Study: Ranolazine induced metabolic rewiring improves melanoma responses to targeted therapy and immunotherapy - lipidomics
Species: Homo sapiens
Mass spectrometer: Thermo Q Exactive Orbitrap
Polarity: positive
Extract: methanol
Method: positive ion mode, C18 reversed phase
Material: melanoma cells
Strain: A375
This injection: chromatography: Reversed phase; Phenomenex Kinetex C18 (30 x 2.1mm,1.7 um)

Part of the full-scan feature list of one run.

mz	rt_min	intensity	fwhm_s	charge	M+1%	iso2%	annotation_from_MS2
836.8065	3.67	7.3e5	4	1	55	-
918.8467	3.67	5.8e5	9	1	92	-	C58H112NO6+
956.8619	3.67	3.8e5	5	1	72	-
563.5399	3.67	3.5e5	5	-	-	-
358.2018	3.69	6.3e5	103	-	-	-	C21H24O4 [M+NH4]+
958.8788	3.69	5.9e5	5	1	66	-
338.3421	3.69	5.0e5	101	1	21	-	FA 22:1 amide, C22H43NO [M+H]+
169.0862	3.74	4.0e5	108	-	-	-	C9H13O3+
354.2856	3.76	3.0e5	13	-	-	-	C17H40NO6+
130.1593	4.06	1.3e6	106	-	-	-	C8H20N+
376.2123	4.26	6.9e5	94	-	-	-	Bisphenol A (2,3-dihydroxypropyl) glycidyl ether, C21H26O5 [M+NH4]+
209.1175	4.37	6.3e5	99	-	-	-	C12H17O3+
394.2229	4.74	8.6e5	91	1	21	-
132.1385	4.80	1.5e7	42	1	8	-	C7H18NO+
249.2539	4.80	7.8e6	9	1	14	1
235.2383	4.80	7.0e6	8	1	13	1
263.2696	4.80	3.0e6	8	1	15	-
146.1541	4.80	1.4e6	66	1	8	-	C8H20NO+
200.0597	4.80	3.3e5	5	-	-	-
221.2226	4.82	1.3e6	8	1	12	-
193.1914	4.82	3.1e5	6	-	-	-
